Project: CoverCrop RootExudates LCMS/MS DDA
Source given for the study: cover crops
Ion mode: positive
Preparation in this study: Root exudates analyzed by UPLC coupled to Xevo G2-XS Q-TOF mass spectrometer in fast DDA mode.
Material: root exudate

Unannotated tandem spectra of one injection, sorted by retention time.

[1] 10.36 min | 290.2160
peakList <- data.frame(mz = c(84.0434, 91.0590, 107.0871, 109.1048, 112.9904, 117.0743, 119.0492, 122.0952, 123.1135, 123.1184, 146.9997, 147.1298, 150.0548, 157.9944, 161.1439, 166.1206, 190.1595, 204.0928, 217.1958, 218.1942, 220.1156, 220.1267, 229.0969, 232.0972, 232.1209, 234.1302, 242.2514, 245.0432, 246.1327, 260.1473, 260.2049, 261.1523, 261.2173, 262.0922, 276.0994, 290.2173),
  intensity = c(40, 48, 31, 37, 42, 55, 37, 32, 33, 98, 31, 43, 37, 31, 38, 29, 29, 92, 35, 40, 42, 29, 68, 31, 31, 31, 31, 38, 31, 68, 54, 100, 51, 58, 74, 76))

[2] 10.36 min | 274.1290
peakList <- data.frame(mz = c(77.0381, 88.0786, 93.0641, 102.0947, 121.0785, 135.1066, 135.1123, 150.1022, 159.1151, 169.0500, 176.1418, 184.1206, 193.1044, 193.1144, 201.1625, 205.0999, 205.1108, 205.7879, 207.1236, 219.1186, 225.8690, 226.8700, 231.0929, 231.1189, 232.1195, 240.0865, 245.1194, 245.1346, 259.0584, 259.1330, 259.1481, 260.1573, 272.1443),
  intensity = c(10, 11, 11, 12, 9, 11, 15, 9, 13, 10, 12, 9, 12, 11, 14, 11, 12, 11, 23, 12, 12, 11, 9, 10, 34, 12, 10, 13, 9, 100, 68, 9, 14))

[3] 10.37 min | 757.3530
peakList <- data.frame(mz = c(227.0539, 437.2143, 437.2310, 479.2679, 480.2757, 553.2979, 554.3002, 554.3211, 617.8739, 757.3616),
  intensity = c(1, 1, 1, 1, 1, 27, 4, 2, 1, 100))

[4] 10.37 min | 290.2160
peakList <- data.frame(mz = c(70.9775, 81.0785, 83.0912, 84.0929, 92.0196, 107.0824, 109.0994, 111.0178, 116.9871, 121.1066, 129.0263, 152.1068, 154.0704, 162.0276, 163.1515, 175.1534, 179.0336, 189.1784, 190.1313, 206.8904, 208.1003, 208.1696, 216.1101, 218.0891, 220.1078, 220.1563, 221.1303, 233.1231, 234.1059, 246.1851, 249.1413, 250.2003, 261.1394, 261.1536, 275.1655, 276.0986),
  intensity = c(18, 20, 100, 25, 18, 17, 18, 20, 20, 49, 19, 20, 54, 18, 25, 39, 25, 18, 20, 26, 19, 19, 57, 18, 22, 21, 48, 18, 26, 18, 18, 20, 18, 31, 34, 45))

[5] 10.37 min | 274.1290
peakList <- data.frame(mz = c(105.0784, 135.1152, 145.0634, 151.0114, 159.1169, 174.1009, 178.1064, 193.0833, 205.1030, 219.1079, 219.1219, 232.1439, 234.1239, 241.0905, 244.1146, 245.1367, 247.1525, 259.1068, 259.1376, 260.1221, 260.1332, 274.1253),
  intensity = c(8, 5, 4, 4, 5, 6, 6, 4, 4, 4, 19, 5, 4, 4, 5, 8, 7, 4, 100, 4, 4, 5))

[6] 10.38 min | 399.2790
peakList <- data.frame(mz = c(93.0780, 95.0845, 119.0846, 136.0492, 137.1356, 155.0049, 167.1068, 170.1611, 179.1496, 193.1220, 205.0918, 216.0688, 222.1038, 244.0472, 250.1528, 272.1749, 273.2240, 274.1107, 283.1241, 295.1397, 300.1664, 301.1360, 313.1318, 315.1642, 316.1641, 341.1677, 341.2727, 355.0280, 355.2673, 359.1342, 359.2511, 379.2887, 394.9827),
  intensity = c(100, 42, 35, 30, 32, 58, 33, 55, 33, 57, 40, 48, 50, 40, 30, 33, 38, 35, 32, 67, 32, 35, 33, 60, 55, 38, 50, 33, 37, 40, 32, 33, 30))

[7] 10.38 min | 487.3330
peakList <- data.frame(mz = c(102.0613, 102.0669, 141.0972, 142.9498, 165.0873, 173.0752, 212.1649, 221.1189, 265.1154, 302.1452, 319.3145, 340.1392, 355.1953, 365.1307, 365.1523, 365.1918, 373.4175, 387.1324, 390.2679, 401.1957, 403.2261, 404.2188, 407.0443, 427.1446, 429.3035, 429.3227, 429.3911, 446.2896, 447.1994, 451.2351, 469.2595, 470.2684),
  intensity = c(20, 20, 17, 26, 24, 50, 20, 19, 18, 20, 17, 17, 22, 18, 100, 17, 26, 19, 22, 17, 22, 18, 17, 36, 17, 37, 19, 17, 22, 19, 64, 71))

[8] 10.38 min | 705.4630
peakList <- data.frame(mz = c(291.2290, 343.2202, 378.2069, 432.2315, 439.7753, 455.9714, 467.2336, 475.2680, 498.5929, 509.2463, 562.4687, 563.4847, 563.5026, 564.3975, 564.5015, 564.5162, 565.5234, 614.3765, 624.5461, 663.4387, 664.4003, 688.3914),
  intensity = c(10, 19, 12, 12, 10, 10, 14, 11, 11, 10, 13, 11, 24, 10, 100, 25, 13, 13, 10, 28, 21, 10))

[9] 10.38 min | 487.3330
peakList <- data.frame(mz = c(89.0554, 171.1393, 190.1191, 195.9100, 201.0413, 213.1357, 255.0847, 259.8912, 292.2053, 301.0387, 308.1919, 314.2575, 317.2208, 328.9968, 355.1613, 365.1338, 365.1526, 371.1591, 373.2049, 373.3164, 383.1596, 406.1207, 406.3535, 409.2612, 428.2471, 428.7802, 452.2899, 461.6854, 469.2462, 470.2527, 470.2741),
  intensity = c(12, 15, 12, 11, 13, 22, 15, 11, 11, 16, 16, 10, 13, 16, 14, 48, 100, 12, 12, 11, 22, 11, 34, 12, 15, 15, 11, 12, 11, 11, 20))

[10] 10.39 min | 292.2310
peakList <- data.frame(mz = c(57.0706, 81.0693, 107.0814, 108.0500, 109.0092, 109.0685, 109.1023, 123.0239, 126.0874, 131.0869, 137.1300, 147.1110, 163.1498, 167.0343, 167.1251, 169.0172, 193.1563, 194.1005, 194.1528, 205.1622, 211.0627, 222.1205, 234.1176, 235.1341, 237.1553, 249.1469, 250.2240, 258.8762, 262.1581, 263.1702, 264.1197, 277.1111),
  intensity = c(33, 38, 44, 35, 35, 84, 75, 33, 35, 42, 33, 33, 33, 35, 33, 33, 38, 38, 38, 44, 33, 38, 36, 38, 36, 87, 33, 36, 100, 35, 36, 35))

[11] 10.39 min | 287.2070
peakList <- data.frame(mz = c(58.9946, 69.0757, 77.0036, 88.0302, 93.0733, 95.0872, 109.1004, 111.1222, 129.0701, 136.9314, 145.0656, 145.1042, 160.1243, 161.0991, 163.1616, 167.0718, 171.1146, 171.1259, 173.0578, 173.0651, 173.1338, 190.1520, 199.1198, 201.1674, 203.1066, 204.1471, 218.1277, 230.1087, 231.2109, 244.1272, 259.1781, 260.1791, 271.1133, 273.1507, 273.1591, 273.1685),
  intensity = c(27, 23, 28, 27, 29, 21, 22, 27, 24, 26, 26, 66, 26, 31, 100, 81, 35, 48, 58, 71, 22, 22, 23, 46, 22, 50, 22, 34, 60, 57, 22, 28, 22, 32, 44, 43))

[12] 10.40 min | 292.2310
peakList <- data.frame(mz = c(91.0536, 95.0496, 95.0854, 97.0592, 108.0958, 109.1043, 111.1095, 123.1196, 135.1175, 137.0957, 137.1373, 145.0966, 159.1163, 171.1149, 182.1497, 201.0430, 210.1071, 210.1862, 222.1170, 231.0774, 234.1306, 236.0674, 237.1547, 237.1953, 248.0309, 248.1329, 250.1476, 256.2068, 263.0910, 263.1645, 263.1813, 265.1858, 276.1809, 277.1096, 277.1761, 277.2033),
  intensity = c(53, 27, 29, 29, 31, 31, 26, 36, 32, 27, 30, 42, 29, 29, 31, 26, 29, 31, 32, 35, 40, 83, 52, 40, 31, 42, 56, 27, 69, 64, 100, 29, 27, 29, 49, 52))

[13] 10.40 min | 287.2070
peakList <- data.frame(mz = c(69.0661, 73.0130, 83.0888, 91.0554, 93.0711, 95.0837, 97.1080, 145.0638, 145.0746, 145.1015, 153.0710, 155.0485, 159.0847, 159.1131, 160.0870, 171.0707, 173.0557, 177.0621, 187.0762, 189.0893, 203.1083, 204.8824, 206.1581, 217.0885, 221.1189, 229.1010, 231.1254, 244.1225, 247.1432, 249.1791, 258.1246, 259.1750, 260.1749, 269.2199, 270.2360, 273.1519),
  intensity = c(20, 20, 26, 32, 19, 23, 29, 37, 26, 19, 19, 36, 21, 21, 23, 24, 34, 19, 27, 38, 26, 21, 32, 20, 19, 21, 37, 46, 26, 76, 22, 54, 21, 22, 43, 100))

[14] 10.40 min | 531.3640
peakList <- data.frame(mz = c(62.9790, 73.0706, 85.0648, 125.0880, 133.0924, 161.0554, 217.1347, 239.1371, 277.1091, 290.1911, 305.1662, 334.0740, 339.2173, 351.1059, 361.1932, 371.1689, 387.2556, 401.2897, 401.8804, 402.7777, 407.1323, 408.1357, 408.1451, 409.1355, 410.1392, 444.7723, 450.1598, 450.8163, 451.3044, 460.3077, 471.3112, 477.5104, 478.2267, 490.3250, 491.2463, 501.9936),
  intensity = c(15, 10, 11, 13, 10, 8, 8, 18, 15, 10, 9, 11, 10, 11, 22, 9, 8, 11, 9, 9, 9, 10, 21, 100, 16, 8, 9, 10, 9, 9, 11, 11, 8, 10, 9, 11))

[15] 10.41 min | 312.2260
peakList <- data.frame(mz = c(72.0764, 95.0862, 97.0655, 119.0803, 123.1189, 124.1214, 133.0715, 134.1031, 149.1321, 156.0325, 170.1051, 184.9076, 185.1315, 188.8855, 192.0977, 193.0896, 199.1352, 211.0564, 211.0639, 213.1562, 225.0733, 226.0828, 227.0803, 228.1671, 230.1600, 239.0872, 240.0878, 240.1030, 253.1049, 253.1719, 266.1788, 267.1927, 284.1440, 294.2260, 294.2371, 296.1563),
  intensity = c(22, 17, 15, 16, 14, 27, 14, 16, 15, 24, 15, 14, 34, 36, 17, 21, 14, 38, 35, 32, 34, 14, 17, 14, 18, 27, 32, 20, 86, 14, 17, 15, 16, 14, 15, 100))

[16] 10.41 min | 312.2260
peakList <- data.frame(mz = c(81.0697, 95.0805, 103.9924, 107.0888, 137.1356, 141.9265, 142.9837, 149.0238, 156.0865, 190.1657, 199.1320, 200.1192, 209.1317, 211.0534, 211.0657, 212.0650, 216.1124, 225.0718, 225.0825, 225.8767, 226.0770, 228.1301, 228.1775, 231.1095, 240.1031, 244.1706, 257.0853, 257.1879, 267.2083, 270.2223, 294.2056, 294.2244, 295.2057, 295.2219, 296.1618, 312.2249),
  intensity = c(17, 25, 17, 25, 16, 36, 22, 23, 15, 17, 17, 16, 20, 53, 68, 37, 17, 16, 20, 23, 49, 16, 18, 19, 46, 17, 16, 18, 19, 18, 19, 62, 20, 22, 100, 20))

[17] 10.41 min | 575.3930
peakList <- data.frame(mz = c(129.0917, 155.9693, 160.9166, 226.0717, 267.0744, 269.1307, 289.1495, 297.1312, 297.2325, 298.2481, 301.0798, 309.2052, 318.1316, 333.1740, 333.2028, 340.3492, 388.1169, 400.2628, 403.0952, 405.2582, 433.1339, 439.4778, 451.2813, 461.8308, 489.1187, 490.5449, 497.1910, 497.3643, 500.0257, 517.3811, 536.8312, 545.7883),
  intensity = c(31, 32, 45, 56, 65, 32, 87, 40, 29, 31, 32, 48, 32, 56, 32, 31, 32, 36, 60, 39, 42, 53, 40, 39, 29, 36, 71, 29, 100, 47, 86, 31))

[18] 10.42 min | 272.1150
peakList <- data.frame(mz = c(101.0552, 105.0715, 148.0960, 161.0970, 166.1138, 172.1010, 174.1048, 177.0476, 181.9168, 188.0947, 188.1075, 194.1005, 211.0171, 213.0613, 217.1618, 225.8643, 225.8773, 228.0930, 230.0925, 230.1465, 231.1132, 242.0889, 254.1847, 256.1096, 257.1217, 258.1280),
  intensity = c(6, 5, 18, 5, 9, 6, 6, 5, 7, 19, 7, 5, 8, 6, 15, 6, 8, 6, 5, 16, 6, 6, 8, 24, 100, 7))

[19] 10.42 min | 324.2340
peakList <- data.frame(mz = c(78.9897, 107.0854, 124.1087, 135.1171, 149.1379, 153.1236, 156.0968, 188.1504, 200.1416, 205.1313, 209.1307, 211.1380, 213.1504, 238.0755, 239.0832, 239.1780, 250.9667, 251.0600, 265.1667, 265.2046, 267.1998, 268.1297, 274.2675, 278.1122, 279.1338, 283.2405, 292.1858, 293.1413, 303.1538, 306.2278, 306.2397, 307.1400, 307.1514, 308.1591, 309.1485, 322.2169),
  intensity = c(19, 17, 15, 27, 14, 12, 16, 13, 32, 37, 11, 11, 19, 32, 17, 14, 12, 18, 12, 13, 20, 25, 23, 17, 21, 11, 16, 32, 13, 16, 28, 20, 14, 100, 12, 14))

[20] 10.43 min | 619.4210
peakList <- data.frame(mz = c(101.0614, 165.1013, 275.0696, 277.0555, 292.1226, 297.2455, 300.0989, 310.2017, 310.2296, 321.1574, 328.0905, 359.1988, 393.3842, 406.2638, 433.2066, 439.2582, 447.7446, 463.1542, 463.1969, 486.2799, 497.2853, 521.3637, 523.3807, 529.3154, 560.0669, 560.2057, 562.2536, 584.5979, 585.3971, 589.2632, 602.3984, 607.3762),
  intensity = c(32, 56, 32, 29, 100, 30, 30, 32, 48, 29, 38, 52, 32, 38, 30, 44, 36, 30, 29, 30, 29, 57, 46, 29, 36, 33, 35, 30, 32, 32, 29, 35))

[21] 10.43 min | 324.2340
peakList <- data.frame(mz = c(79.0560, 81.0739, 111.0793, 119.0918, 121.0668, 121.0984, 121.1055, 123.1136, 125.1021, 143.0299, 154.0148, 164.1190, 173.1331, 182.0738, 196.8537, 198.0580, 204.1836, 208.2206, 215.8944, 220.0777, 222.0579, 236.1506, 237.0627, 250.0892, 265.1025, 267.0205, 278.1141, 279.1193, 279.1290, 283.2839, 284.0971, 289.1761, 293.1407, 306.2262, 308.1593, 324.2323),
  intensity = c(9, 11, 9, 10, 14, 11, 28, 10, 16, 9, 9, 10, 11, 9, 10, 11, 15, 12, 12, 13, 9, 12, 12, 24, 43, 24, 13, 11, 12, 12, 10, 10, 39, 17, 100, 55))

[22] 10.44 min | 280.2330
peakList <- data.frame(mz = c(72.0817, 79.0553, 81.0703, 84.0859, 91.0551, 93.0695, 95.0873, 95.0928, 97.0653, 97.1024, 105.0697, 105.0794, 107.0875, 109.1023, 114.0889, 117.0778, 119.0859, 121.1008, 123.1247, 124.1284, 128.1123, 133.0996, 147.1242, 182.1553, 201.0459, 201.0544, 202.0410, 202.0526, 203.0478, 207.1130, 219.2142, 246.2280, 251.1659, 252.1534, 263.2398, 277.1666),
  intensity = c(20, 14, 91, 13, 23, 38, 61, 14, 18, 25, 13, 15, 53, 25, 31, 14, 70, 55, 14, 24, 42, 18, 28, 16, 22, 20, 28, 100, 18, 23, 28, 15, 21, 17, 15, 12))

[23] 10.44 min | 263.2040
peakList <- data.frame(mz = c(67.0552, 79.0582, 81.0720, 95.0848, 95.0901, 105.0705, 107.0861, 109.1045, 111.0866, 117.9519, 119.0883, 121.0992, 123.1209, 133.1037, 135.1137, 136.1251, 138.0860, 161.1350, 161.1415, 162.1403, 175.1443, 178.0572, 182.1124, 207.0346, 207.1036, 207.1152, 218.1121, 220.1084, 220.1399, 233.1368, 235.1494, 236.1496, 248.0678, 248.1344, 249.0632, 249.1552),
  intensity = c(44, 25, 100, 29, 41, 27, 31, 18, 24, 14, 30, 21, 26, 33, 14, 19, 22, 14, 24, 19, 14, 14, 16, 16, 55, 66, 14, 14, 14, 49, 14, 20, 27, 22, 15, 47))

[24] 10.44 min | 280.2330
peakList <- data.frame(mz = c(67.0526, 69.0680, 79.0563, 81.0713, 83.0858, 84.0843, 91.0513, 91.0580, 93.0717, 95.0525, 95.0859, 96.0948, 97.0696, 97.1004, 98.1001, 105.0716, 107.0881, 109.0993, 109.1056, 111.0806, 111.1176, 119.0851, 119.0922, 121.1004, 123.0790, 123.1164, 129.0641, 133.1013, 135.1146, 147.1162, 151.1582, 161.1489, 175.1450, 201.0477, 202.0506, 245.2261),
  intensity = c(28, 28, 12, 36, 51, 16, 35, 27, 89, 16, 100, 15, 13, 22, 16, 15, 52, 30, 19, 16, 17, 34, 13, 40, 16, 33, 14, 80, 35, 13, 12, 13, 14, 42, 96, 25))

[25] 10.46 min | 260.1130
peakList <- data.frame(mz = c(107.0570, 107.0902, 109.0982, 111.0858, 129.0693, 133.0644, 136.9288, 136.9410, 160.9741, 174.9797, 201.0532, 203.0872, 217.0835, 219.0201, 224.0968, 231.1066, 245.0468, 245.0699, 245.1199, 245.2284, 260.1143),
  intensity = c(4, 4, 4, 10, 4, 5, 4, 6, 4, 5, 6, 5, 5, 4, 4, 7, 4, 6, 100, 7, 6))

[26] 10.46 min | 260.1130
peakList <- data.frame(mz = c(79.0543, 82.0776, 96.9989, 125.0976, 132.8959, 135.0630, 136.9304, 148.1032, 151.0069, 179.0907, 179.1101, 201.1254, 205.1362, 216.0510, 216.0848, 227.0971, 228.0901, 232.1155, 244.9166, 245.0917, 245.1235),
  intensity = c(8, 6, 9, 6, 7, 6, 6, 8, 7, 7, 12, 7, 6, 11, 7, 17, 15, 18, 6, 8, 100))

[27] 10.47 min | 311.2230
peakList <- data.frame(mz = c(71.0905, 81.0731, 82.0716, 95.0855, 95.0914, 101.0437, 105.0711, 107.0886, 108.0816, 109.0986, 113.0606, 121.1017, 133.0660, 137.0781, 137.1334, 149.1396, 151.1447, 159.0855, 186.1227, 199.1511, 200.1062, 205.1993, 206.1971, 212.1448, 213.1570, 223.1519, 225.0718, 233.0728, 237.1515, 242.1934, 243.1662, 253.1904, 266.0813, 271.1033, 284.1820, 294.2177),
  intensity = c(54, 63, 36, 100, 29, 25, 24, 39, 37, 24, 22, 19, 23, 21, 50, 33, 25, 33, 29, 22, 24, 25, 25, 58, 28, 20, 23, 28, 25, 25, 21, 20, 21, 25, 20, 29))

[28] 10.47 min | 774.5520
peakList <- data.frame(mz = c(60.0529, 99.0792, 101.0598, 102.0672, 115.0828, 159.0931, 159.1033, 159.1363, 216.1675, 217.1484, 217.1564, 218.1423, 218.1599, 275.1725, 275.1876, 291.2167, 333.2242, 378.2766, 413.1689, 430.0254, 432.1173, 456.1514, 493.7847, 507.3391, 563.2363, 580.7045, 588.2095, 596.2426, 609.8667, 627.3824, 630.9670, 681.7011, 694.0099, 707.5079, 757.5366, 758.3712),
  intensity = c(4, 3, 100, 6, 6, 4, 15, 3, 3, 10, 4, 3, 12, 3, 6, 7, 3, 3, 3, 3, 3, 3, 3, 3, 9, 3, 3, 3, 3, 3, 3, 5, 5, 3, 7, 5))

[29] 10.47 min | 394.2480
peakList <- data.frame(mz = c(57.0754, 89.0694, 99.0490, 109.0997, 142.9427, 143.0868, 151.0961, 161.0182, 179.0387, 180.1151, 180.9931, 183.1226, 195.1271, 197.1408, 210.8685, 217.1549, 224.8590, 227.1454, 227.2047, 232.9743, 239.1852, 240.1246, 241.1905, 242.1951, 259.1446, 263.1917, 290.0966, 293.1865, 309.1228, 312.2023, 313.1934, 321.0881, 325.1822, 335.8431, 353.1921, 376.2229),
  intensity = c(16, 11, 22, 10, 19, 20, 11, 11, 22, 20, 41, 10, 15, 29, 10, 13, 10, 21, 16, 15, 100, 12, 14, 12, 11, 14, 11, 12, 14, 66, 11, 15, 11, 11, 11, 11))

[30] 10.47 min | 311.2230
peakList <- data.frame(mz = c(79.0569, 81.0784, 87.0298, 95.0843, 109.1024, 121.1052, 123.1134, 139.0735, 143.0853, 145.0522, 147.1207, 149.1321, 149.1431, 158.0905, 161.1099, 167.0839, 169.0500, 172.0728, 172.1676, 177.1589, 186.1170, 189.1705, 197.1114, 207.0929, 212.1381, 226.1544, 226.1736, 227.0954, 233.0701, 240.0898, 261.2574, 269.1448, 270.2813, 271.2940, 283.0369, 294.2275),
  intensity = c(36, 94, 52, 70, 77, 75, 31, 39, 73, 31, 41, 33, 94, 45, 33, 38, 36, 34, 31, 67, 38, 47, 34, 31, 31, 45, 72, 100, 39, 36, 33, 36, 95, 70, 33, 75))

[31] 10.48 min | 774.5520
peakList <- data.frame(mz = c(89.0598, 101.0605, 102.0690, 117.0906, 159.1007, 173.0961, 175.1442, 217.1353, 217.1489, 233.1760, 234.1711, 275.1842, 333.2155, 371.2563, 403.9265, 414.2584, 429.2980, 439.9248, 451.2807, 513.3057, 526.3918, 545.2465, 549.6456, 563.0374, 565.3288, 591.3687, 707.5109, 716.0229),
  intensity = c(5, 100, 6, 5, 19, 4, 6, 4, 19, 12, 6, 13, 4, 4, 12, 6, 6, 5, 5, 7, 5, 6, 10, 4, 5, 15, 5, 4))

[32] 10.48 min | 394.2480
peakList <- data.frame(mz = c(105.0155, 105.0722, 107.9721, 121.1085, 123.1147, 124.0458, 128.0582, 135.9867, 136.0580, 141.1014, 169.1023, 171.0029, 177.0975, 180.0979, 183.1705, 185.0082, 189.0673, 195.1242, 199.1517, 239.1766, 241.2059, 251.1294, 257.2002, 267.1457, 277.1241, 295.1356, 302.1867, 308.1627, 312.1937, 312.2067, 312.2443, 353.1961, 366.3182, 367.2211, 377.1957),
  intensity = c(27, 20, 22, 17, 15, 20, 21, 24, 18, 25, 15, 16, 23, 27, 15, 18, 15, 21, 15, 15, 21, 17, 16, 31, 17, 21, 16, 19, 100, 88, 15, 18, 22, 20, 23))

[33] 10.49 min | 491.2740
peakList <- data.frame(mz = c(107.9667, 126.0122, 129.0694, 142.9841, 162.9987, 165.1269, 174.0341, 193.1800, 200.0623, 211.2202, 217.0263, 227.1577, 228.1085, 235.1742, 236.1747, 260.1706, 264.1435, 269.1387, 290.1483, 292.1228, 292.9682, 322.1044, 350.9846, 359.2278, 375.1520, 409.0000, 409.2058, 433.2371, 445.2794, 445.3148, 450.2830, 451.1821),
  intensity = c(49, 59, 57, 39, 39, 39, 37, 35, 41, 41, 37, 51, 57, 43, 96, 35, 51, 43, 43, 100, 51, 39, 69, 37, 41, 63, 39, 71, 47, 45, 39, 78))

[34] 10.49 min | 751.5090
peakList <- data.frame(mz = c(125.9473, 133.0866, 187.0554, 258.2073, 324.2760, 368.8775, 369.1646, 382.0934, 385.1661, 428.1733, 432.2123, 440.0096, 464.0075, 482.2650, 513.7256, 564.0124, 564.7079, 588.8882, 658.3984, 695.4810, 734.6767, 737.3221, 751.5128),
  intensity = c(1, 2, 1, 1, 1, 1, 1, 2, 1, 3, 1, 2, 1, 1, 1, 2, 1, 2, 2, 2, 1, 2, 100))

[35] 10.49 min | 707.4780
peakList <- data.frame(mz = c(139.0509, 195.1261, 207.0984, 219.1645, 241.1381, 257.1378, 268.1791, 362.1848, 401.2364, 429.1774, 430.8338, 463.7600, 469.1736, 484.1226, 508.1868, 517.1503, 537.2942, 591.3863, 606.5166, 634.0208, 649.4678, 663.3525, 667.1118, 677.2211, 689.4323, 707.4826),
  intensity = c(1, 1, 1, 1, 1, 1, 1, 1, 1, 1, 1, 1, 1, 1, 1, 1, 2, 1, 1, 1, 1, 1, 1, 1, 1, 100))

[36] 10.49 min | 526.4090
peakList <- data.frame(mz = c(81.0738, 85.1036, 89.0600, 113.1296, 128.1497, 133.0867, 139.0623, 176.0318, 177.1126, 177.1193, 183.2123, 195.1246, 205.1016, 251.1267, 257.1398, 271.2738, 284.1762, 284.2683, 302.2069, 315.2989, 327.2168, 374.1942, 376.0694, 377.3476, 383.1577, 384.9380, 391.2602, 398.2412, 402.1566, 417.4538, 424.3090, 456.3110, 467.2539, 474.1519, 487.2188, 509.4138),
  intensity = c(7, 13, 18, 7, 6, 100, 8, 8, 22, 9, 7, 9, 7, 6, 8, 6, 10, 7, 7, 7, 33, 10, 10, 17, 6, 6, 6, 9, 6, 7, 7, 6, 6, 7, 6, 22))

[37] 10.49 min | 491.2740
peakList <- data.frame(mz = c(129.0491, 167.0708, 167.9655, 209.1133, 210.1046, 210.1306, 229.0661, 237.9576, 240.2351, 248.1291, 257.0054, 270.1489, 273.1507, 277.1952, 285.2154, 301.1842, 322.2434, 325.1078, 328.0934, 345.2879, 368.9393, 379.1640, 379.2470, 409.1350, 433.2983, 439.2046, 450.2662, 451.2711, 459.3235),
  intensity = c(20, 49, 30, 40, 26, 100, 28, 29, 22, 20, 20, 29, 29, 23, 20, 42, 31, 39, 24, 20, 20, 20, 27, 22, 22, 29, 20, 20, 72))

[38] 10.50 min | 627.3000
peakList <- data.frame(mz = c(133.0845, 178.9119, 195.9406, 228.1404, 235.1241, 239.1428, 313.1868, 314.1541, 324.1943, 349.2849, 368.9096, 404.0440, 415.0698, 426.9482, 428.9537, 437.2218, 459.2803, 459.7773, 459.8728, 486.5114, 489.2742, 490.5572, 498.4921, 528.0250, 529.2065, 531.6992, 537.2394, 538.3137, 542.9177, 544.9313, 555.3350, 561.9893, 571.3423, 614.9213, 616.6520),
  intensity = c(75, 56, 35, 40, 63, 35, 48, 79, 44, 37, 42, 46, 48, 52, 38, 35, 35, 35, 38, 40, 44, 37, 79, 37, 48, 38, 100, 42, 50, 35, 35, 35, 37, 42, 38))

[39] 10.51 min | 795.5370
peakList <- data.frame(mz = c(67.0086, 265.8616, 461.1555, 464.1147, 480.8343, 501.3926, 509.1443, 546.0438, 546.5165, 552.5480, 554.3044, 570.0311, 570.7003, 575.7438, 614.3669, 615.3109, 626.3604, 674.8784, 678.3110, 683.9446, 737.7726, 748.2963, 754.7845, 759.3585, 760.0103, 760.4272, 778.4277, 795.5394),
  intensity = c(2, 1, 2, 1, 1, 1, 1, 1, 1, 2, 4, 1, 2, 1, 1, 1, 1, 1, 1, 1, 1, 2, 2, 1, 2, 1, 1, 100))

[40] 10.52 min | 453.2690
peakList <- data.frame(mz = c(96.9248, 133.0888, 134.0913, 138.9005, 158.0987, 160.0564, 182.0517, 209.0255, 215.1825, 229.8608, 242.0774, 247.0670, 286.0251, 308.1003, 312.1815, 328.8415, 333.0885, 366.3557, 367.1337, 367.1968, 371.1723, 372.0350, 385.1808, 395.1761, 397.2691, 404.2601, 407.2274, 413.2054, 417.3465, 417.4459, 435.2897, 453.2667),
  intensity = c(41, 27, 48, 39, 27, 39, 35, 32, 62, 29, 27, 30, 42, 27, 27, 35, 32, 50, 27, 30, 42, 30, 29, 33, 59, 32, 100, 39, 91, 38, 33, 39))
